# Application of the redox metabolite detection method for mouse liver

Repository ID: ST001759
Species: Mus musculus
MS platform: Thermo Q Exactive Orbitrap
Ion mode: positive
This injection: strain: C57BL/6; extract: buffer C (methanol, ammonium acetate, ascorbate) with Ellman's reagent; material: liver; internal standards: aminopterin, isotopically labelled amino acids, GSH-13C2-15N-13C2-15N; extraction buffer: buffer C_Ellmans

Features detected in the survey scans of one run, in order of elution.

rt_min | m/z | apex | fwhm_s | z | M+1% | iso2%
3.78 | 250.188 | 3.7e4 | 34 | - | - | -
3.78 | 130.050 | 3.4e4 | 25 | - | - | -
3.78 | 222.079 | 3.3e4 | 9 | - | - | -
3.78 | 489.361 | 3.1e4 | 10 | - | - | -
3.78 | 612.181 | 2.8e4 | 25 | - | - | -
3.78 | 600.468 | 2.7e4 | 13 | - | - | -
3.81 | 491.983 | 2.0e5 | 40 | 1 | 24 | 16
3.81 | 253.180 | 3.4e4 | 13 | - | - | -
3.81 | 172.141 | 2.8e4 | 19 | - | - | -
3.83 | 232.145 | 1.3e5 | 19 | - | - | -
3.83 | 232.142 | 9.8e4 | 22 | - | - | -
3.83 | 127.087 | 5.1e4 | 23 | - | - | -
3.83 | 168.065 | 4.3e4 | 19 | - | - | -
3.83 | 410.186 | 3.3e4 | 38 | - | - | -
3.83 | 75.093 | 2.9e4 | 19 | - | - | -
3.86 | 297.144 | 2.5e5 | 35 | 1 | 18 | -
3.86 | 240.102 | 1.9e5 | 18 | 1 | 19 | -
3.86 | 473.320 | 5.8e4 | 37 | - | - | -
3.86 | 151.116 | 4.9e4 | 16 | - | - | -
3.86 | 173.081 | 4.8e4 | 16 | - | - | -
3.86 | 308.279 | 4.4e4 | 37 | - | - | -
3.86 | 490.401 | 2.8e4 | 12 | - | - | -
3.86 | 195.088 | 2.7e4 | 16 | - | - | -
3.88 | 118.123 | 8.8e4 | 16 | - | - | -
3.88 | 85.028 | 5.5e4 | 22 | - | - | -
3.88 | 365.586 | 3.8e4 | 19 | - | - | -
3.88 | 236.113 | 2.7e4 | 15 | - | - | -
3.91 | 103.500 | 5.5e4 | 25 | - | - | -
3.91 | 132.102 | 5.3e4 | 19 | - | - | -
3.91 | 414.227 | 4.9e4 | 16 | - | - | -
3.91 | 180.102 | 2.9e4 | 10 | - | - | -
3.91 | 496.421 | 2.8e4 | 15 | - | - | -
3.93 | 413.780 | 5.1e4 | 22 | - | - | -
3.93 | 463.147 | 3.5e4 | 38 | - | - | -
3.95 | 417.997 | 6.1e4 | 23 | - | - | -
3.95 | 332.206 | 4.6e4 | 35 | - | - | -
3.95 | 155.081 | 3.4e4 | 19 | - | - | -
3.95 | 144.102 | 3.1e4 | 7 | - | - | -
3.95 | 89.996 | 2.7e4 | 13 | - | - | -
3.98 | 396.979 | 8.4e4 | 26 | - | - | -
3.98 | 257.076 | 4.8e4 | 26 | - | - | -
4.00 | 177.055 | 3.9e4 | 31 | - | - | -
4.00 | 255.065 | 3.8e4 | 13 | - | - | -
4.00 | 335.021 | 3.6e4 | 10 | - | - | -
4.00 | 475.318 | 3.2e4 | 22 | - | - | -
4.03 | 124.039 | 5.8e4 | 119 | - | - | -
4.05 | 200.237 | 8.0e4 | 29 | - | - | -
4.05 | 139.112 | 4.1e4 | 50 | - | - | -
4.05 | 489.362 | 3.9e4 | 9 | - | - | -
4.05 | 431.097 | 3.4e4 | 10 | - | - | -
4.05 | 425.364 | 3.4e4 | 22 | - | - | -
4.05 | 107.070 | 3.3e4 | 38 | - | - | -
4.08 | 212.103 | 3.4e5 | 26 | 1 | 13 | -
4.08 | 294.100 | 1.7e5 | 15 | - | - | -
4.08 | 447.346 | 1.5e5 | 373 | - | - | -
4.08 | 730.166 | 1.3e5 | 23 | 1 | 32 | -
4.08 | 293.104 | 4.7e4 | 10 | - | - | -
4.08 | 336.023 | 4.6e4 | 25 | - | - | -
4.08 | 333.300 | 4.3e4 | 21 | - | - | -
4.08 | 227.102 | 3.9e4 | 29 | - | - | -
4.10 | 190.107 | 3.3e5 | 151 | - | - | -
4.10 | 219.134 | 3.2e5 | 37 | - | - | -
4.10 | 190.127 | 5.6e4 | 19 | - | - | -
4.10 | 337.031 | 5.5e4 | 25 | - | - | -
4.10 | 158.081 | 3.5e4 | 9 | - | - | -
4.10 | 72.081 | 3.1e4 | 9 | - | - | -
4.13 | 459.975 | 3.6e4 | 37 | - | - | -
4.13 | 752.514 | 3.2e4 | 13 | - | - | -
4.13 | 211.169 | 3.1e4 | 15 | - | - | -
4.13 | 332.999 | 2.7e4 | 15 | - | - | -
4.15 | 268.089 | 1.0e5 | 19 | - | - | -
4.15 | 290.196 | 8.7e4 | 23 | - | - | -
4.15 | 210.043 | 8.5e4 | 15 | - | - | -
4.17 | 189.123 | 3.7e5 | 32 | - | - | -
4.17 | 269.101 | 2.1e5 | 19 | - | - | -
4.17 | 348.238 | 3.7e4 | 18 | - | - | -
4.20 | 251.077 | 3.7e5 | 18 | 1 | 13 | -
4.20 | 137.046 | 3.4e5 | 18 | - | - | -
4.20 | 398.977 | 7.6e4 | 21 | - | - | -
4.20 | 90.548 | 6.5e4 | 47 | - | - | -
4.20 | 230.139 | 6.5e4 | 89 | - | - | -
4.20 | 810.752 | 5.6e4 | 79 | - | - | -
4.20 | 90.546 | 4.9e4 | 45 | - | - | -
4.20 | 372.077 | 4.5e4 | 10 | - | - | -
4.20 | 535.265 | 4.5e4 | 60 | - | - | -
4.20 | 422.337 | 4.2e4 | 133 | - | - | -
4.20 | 406.207 | 4.1e4 | 15 | - | - | -
4.20 | 556.441 | 3.9e4 | 59 | - | - | -
4.20 | 90.091 | 3.7e4 | 26 | - | - | -
4.20 | 746.565 | 3.5e4 | 10 | - | - | -
4.20 | 191.111 | 3.2e4 | 18 | - | - | -
4.22 | 392.287 | 1.2e5 | 220 | - | - | -
4.22 | 199.108 | 7.5e4 | 22 | - | - | -
4.22 | 327.252 | 7.4e4 | 129 | - | - | -
4.22 | 450.933 | 5.6e4 | 25 | - | - | -
4.22 | 215.102 | 5.5e4 | 56 | - | - | -
4.22 | 901.803 | 4.6e4 | 52 | - | - | -
4.22 | 813.684 | 4.0e4 | 34 | - | - | -
4.22 | 186.076 | 3.6e4 | 35 | - | - | -
4.22 | 657.585 | 3.4e4 | 28 | - | - | -
